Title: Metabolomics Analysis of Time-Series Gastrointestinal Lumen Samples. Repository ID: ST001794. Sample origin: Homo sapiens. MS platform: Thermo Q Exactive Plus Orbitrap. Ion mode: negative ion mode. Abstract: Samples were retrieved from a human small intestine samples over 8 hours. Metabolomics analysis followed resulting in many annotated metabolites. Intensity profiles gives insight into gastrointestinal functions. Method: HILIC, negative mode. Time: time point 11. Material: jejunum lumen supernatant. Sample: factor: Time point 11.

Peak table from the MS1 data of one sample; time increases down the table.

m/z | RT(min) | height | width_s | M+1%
132.8663 | 7.61 | 2.1e5 | 3 | -
98.9703 | 7.61 | 1.3e5 | 4 | -
101.0228 | 7.61 | 9.8e4 | 4 | -
323.1004 | 7.61 | 1.1e5 | 3 | -
61.9868 | 7.62 | 2.2e5 | 14 | -
101.0228 | 7.62 | 1.0e5 | 1 | 4
82.9525 | 7.63 | 1.1e5 | 3 | -
100.9320 | 7.63 | 4.4e5 | 1 | -
113.0228 | 7.63 | 1.6e5 | 2 | -
91.0021 | 7.64 | 6.1e5 | 1 | -
116.9269 | 7.64 | 2.8e5 | 2 | -
87.0072 | 7.64 | 1.6e5 | 3 | -
98.9703 | 7.64 | 1.3e5 | 5 | -
231.0975 | 7.64 | 1.2e5 | 2 | 9
370.9976 | 7.64 | 1.6e5 | 2 | 18
187.0711 | 7.64 | 1.4e5 | 2 | 9
115.9191 | 7.65 | 2.4e5 | 3 | -
119.0334 | 7.65 | 1.0e5 | 6 | -
91.0021 | 7.66 | 6.4e5 | 2 | -
100.9320 | 7.66 | 4.6e5 | 2 | -
335.0639 | 7.66 | 2.2e5 | 2 | 12
221.0919 | 7.66 | 2.0e5 | 2 | -
71.0123 | 7.66 | 1.6e5 | 5 | -
209.0556 | 7.66 | 9.4e4 | 2 | 11
87.0072 | 7.67 | 1.6e5 | 2 | -
101.0228 | 7.67 | 1.1e5 | 6 | -
91.0021 | 7.68 | 5.9e5 | 6 | -
75.0072 | 7.68 | 2.7e5 | 4 | 3
413.1288 | 7.68 | 1.7e5 | 11 | 17
71.0123 | 7.68 | 1.6e5 | 2 | -
119.0334 | 7.68 | 1.0e5 | 4 | -
221.0654 | 7.69 | 3.4e5 | 9 | 9
115.9191 | 7.69 | 2.4e5 | 2 | -
234.0689 | 7.69 | 2.1e5 | 16 | -
116.0238 | 7.69 | 1.1e5 | 3 | 8
393.1867 | 7.69 | 1.1e5 | 9 | -
328.1867 | 7.69 | 1.0e5 | 9 | -
100.9320 | 7.69 | 5.0e5 | 2 | -
265.1185 | 7.69 | 1.8e5 | 2 | 17
144.9219 | 7.69 | 1.4e5 | 40 | -
539.1261 | 7.70 | 1.9e5 | 2 | 27
131.0334 | 7.70 | 4.0e5 | 4 | -
337.0466 | 7.70 | 1.9e5 | 3 | 13
71.0122 | 7.70 | 1.5e5 | 1 | -
291.0411 | 7.71 | 3.6e5 | 3 | 12
359.0284 | 7.71 | 1.7e5 | 4 | 15
116.9271 | 7.71 | 1.8e5 | 2 | -
82.9525 | 7.71 | 1.3e5 | 3 | -
98.9703 | 7.72 | 1.3e5 | 1 | -
258.0741 | 7.72 | 1.2e5 | 3 | 8
222.0971 | 7.72 | 1.1e5 | 3 | 10
272.1607 | 7.73 | 1.4e5 | 4 | 13
115.9191 | 7.73 | 2.4e5 | 4 | -
96.0187 | 7.73 | 1.0e5 | 11 | -
156.0512 | 7.73 | 1.6e5 | 11 | -
221.0919 | 7.73 | 1.5e5 | 3 | -
175.0233 | 7.75 | 2.2e5 | 6 | 8
132.8663 | 7.75 | 1.5e5 | 2 | -
96.0187 | 7.75 | 1.2e5 | 1 | 3
131.0334 | 7.75 | 4.2e5 | 3 | -
98.9703 | 7.75 | 1.5e5 | 3 | -
82.9525 | 7.75 | 1.4e5 | 4 | -
75.0072 | 7.76 | 3.3e5 | 2 | -
213.1232 | 7.76 | 2.4e5 | 10 | -
201.1231 | 7.76 | 6.0e5 | 3 | 11
231.1339 | 7.76 | 3.2e5 | 2 | 11
156.0511 | 7.76 | 2.1e5 | 3 | 7
381.1866 | 7.76 | 1.7e5 | 2 | 19
96.0187 | 7.76 | 1.3e5 | 2 | 3
316.0403 | 7.77 | 1.0e5 | 2 | 10
116.0238 | 7.79 | 1.5e5 | 21 | -
71.0123 | 7.79 | 5.3e5 | 2 | -
100.9320 | 7.79 | 4.6e5 | 6 | -
91.0021 | 7.80 | 6.6e5 | 2 | -
143.0334 | 7.81 | 6.1e5 | 2 | -
87.0072 | 7.82 | 3.0e5 | 4 | 4
75.0072 | 7.82 | 3.0e5 | 5 | -
244.1292 | 7.86 | 3.2e5 | 6 | -
255.0953 | 7.86 | 1.7e5 | 6 | -
269.1111 | 7.86 | 9.3e4 | 6 | -
199.0710 | 7.87 | 9.1e4 | 6 | -
187.1074 | 7.88 | 6.9e5 | 9 | -
520.9085 | 7.88 | 5.4e5 | 10 | -
588.8961 | 7.88 | 3.8e5 | 11 | -
128.0337 | 7.88 | 2.7e5 | 9 | -
75.0072 | 7.88 | 2.6e5 | 5 | -
656.8837 | 7.88 | 2.5e5 | 8 | -
248.0530 | 7.88 | 2.3e5 | 9 | -
724.8711 | 7.88 | 1.9e5 | 6 | -
326.0870 | 7.88 | 1.8e5 | 7 | -
375.0683 | 7.88 | 1.6e5 | 8 | 14
293.0481 | 7.88 | 1.6e5 | 5 | -
258.1449 | 7.88 | 1.5e5 | 8 | -
323.0972 | 7.88 | 1.4e5 | 7 | -
84.9891 | 7.88 | 1.4e5 | 4 | -
792.8585 | 7.88 | 1.0e5 | 6 | -
192.1079 | 7.88 | 1.0e5 | 8 | -
453.9246 | 7.88 | 8.7e4 | 6 | -
285.1059 | 7.88 | 8.4e4 | 6 | -
196.0213 | 7.88 | 8.4e4 | 4 | -
421.0739 | 7.89 | 8.8e4 | 8 | -
124.0057 | 7.89 | 1.2e5 | 7 | -
125.0228 | 7.90 | 3.1e5 | 7 | -
429.2339 | 7.90 | 1.7e5 | 5 | -
97.0279 | 7.90 | 1.1e5 | 6 | -
165.0389 | 7.90 | 9.7e4 | 5 | -
217.1181 | 7.91 | 5.4e5 | 6 | -
95.0122 | 7.91 | 4.6e5 | 6 | 4
83.0122 | 7.91 | 1.9e5 | 5 | -
221.0654 | 7.91 | 1.6e5 | 3 | -
227.0759 | 7.91 | 1.2e5 | 11 | -
137.0228 | 7.91 | 9.6e4 | 6 | -
73.0279 | 7.92 | 1.7e5 | 5 | -
138.9997 | 7.92 | 1.1e5 | 6 | -
359.1183 | 7.92 | 1.0e5 | 5 | -
107.0333 | 7.92 | 8.7e4 | 5 | -
253.0919 | 7.93 | 3.2e5 | 5 | 8
304.1843 | 7.93 | 1.6e5 | 5 | -
115.0385 | 7.93 | 1.1e5 | 7 | -
87.0072 | 7.93 | 6.8e5 | 3 | 6
184.0577 | 7.93 | 1.9e5 | 8 | -
116.0700 | 7.94 | 5.5e5 | 7 | 6
296.1339 | 7.94 | 3.0e5 | 5 | -
124.1203 | 7.94 | 2.8e5 | 9 | -
180.0646 | 7.94 | 2.4e5 | 6 | -
257.0770 | 7.96 | 5.4e5 | 4 | 15
345.1767 | 7.96 | 1.4e5 | 4 | 17
87.0072 | 7.98 | 3.6e5 | 3 | -
260.0225 | 7.98 | 1.6e5 | 3 | 10
100.9320 | 7.99 | 5.2e5 | 3 | -
205.0640 | 7.99 | 4.9e5 | 3 | 8
455.1393 | 7.99 | 2.5e5 | 3 | 23
115.9191 | 7.99 | 2.2e5 | 9 | -
423.2349 | 7.99 | 1.8e5 | 5 | 20
313.1131 | 7.99 | 1.7e5 | 3 | 15
406.1817 | 7.99 | 1.2e5 | 2 | -
386.2033 | 7.99 | 1.1e5 | 3 | 19
385.1271 | 7.99 | 1.1e5 | 2 | -
319.1134 | 7.99 | 9.3e4 | 2 | -
255.0712 | 7.99 | 8.7e4 | 3 | -
269.0869 | 7.99 | 8.6e4 | 2 | -
251.1027 | 7.99 | 5.9e5 | 3 | 12
239.0762 | 7.99 | 5.5e5 | 3 | 9
293.1134 | 7.99 | 4.4e5 | 3 | 16
391.1711 | 7.99 | 2.9e5 | 3 | 17
75.0072 | 7.99 | 2.1e5 | 6 | -
292.1392 | 7.99 | 1.9e5 | 8 | 12
260.0767 | 7.99 | 1.1e5 | 2 | -
431.1656 | 7.99 | 9.6e4 | 2 | -
279.0954 | 7.99 | 8.8e4 | 6 | -
314.1712 | 7.99 | 8.6e4 | 3 | -
249.0905 | 8.00 | 2.7e5 | 2 | 12
152.9943 | 8.00 | 1.6e5 | 2 | -
144.9219 | 8.00 | 1.4e5 | 26 | -
229.0474 | 8.00 | 9.7e4 | 2 | -
176.0009 | 8.01 | 2.3e5 | 2 | -
352.1501 | 8.01 | 1.4e5 | 3 | -
330.1659 | 8.01 | 1.3e5 | 5 | 13
113.0228 | 8.02 | 3.5e5 | 3 | -
147.0283 | 8.02 | 3.1e5 | 2 | -
397.1814 | 8.02 | 3.0e5 | 2 | 18
300.1555 | 8.02 | 2.4e5 | 5 | 12
187.1074 | 8.02 | 2.1e5 | 2 | 7
130.0857 | 8.02 | 1.4e5 | 7 | 6
575.3030 | 8.02 | 9.5e4 | 2 | 31
159.0396 | 8.02 | 8.5e4 | 2 | -
318.1659 | 8.02 | 2.5e5 | 3 | 17
558.2877 | 8.02 | 2.2e5 | 4 | 32
285.1061 | 8.02 | 1.9e5 | 2 | 9
435.2445 | 8.02 | 1.1e5 | 2 | -
472.2397 | 8.02 | 1.1e5 | 2 | 26
65.0130 | 8.02 | 1.1e5 | 10 | -
233.0765 | 8.03 | 7.3e5 | 2 | 9
302.1710 | 8.03 | 2.4e5 | 3 | 12
288.1555 | 8.03 | 2.2e5 | 4 | 13
130.0494 | 8.03 | 2.1e5 | 2 | -
241.0319 | 8.03 | 1.0e5 | 2 | -
261.0719 | 8.04 | 1.3e5 | 2 | -
316.1503 | 8.05 | 4.0e5 | 2 | 15
427.2183 | 8.05 | 1.0e5 | 3 | 19
301.1507 | 8.05 | 8.5e4 | 3 | -
242.0772 | 8.05 | 2.6e5 | 2 | 9
355.1976 | 8.05 | 1.7e5 | 15 | -
365.1552 | 8.05 | 1.1e5 | 5 | 15
292.1293 | 8.06 | 3.6e5 | 3 | 14
353.1554 | 8.07 | 2.7e5 | 4 | 14
302.1347 | 8.07 | 2.6e5 | 2 | 12
119.0334 | 8.07 | 2.4e5 | 5 | -
347.1350 | 8.07 | 1.4e5 | 3 | 17
111.0072 | 8.08 | 1.7e5 | 2 | -
115.9191 | 8.08 | 1.5e5 | 2 | -
241.0795 | 8.08 | 1.3e5 | 4 | -
129.0177 | 8.09 | 1.3e5 | 8 | -
327.1663 | 8.10 | 3.0e5 | 6 | -
342.1659 | 8.10 | 2.2e5 | 4 | 14
267.0825 | 8.10 | 1.3e5 | 2 | -
385.1356 | 8.10 | 9.1e4 | 3 | -
281.1134 | 8.10 | 1.8e5 | 3 | 16
315.1663 | 8.10 | 1.1e5 | 4 | -
171.0397 | 8.11 | 2.7e5 | 3 | 8
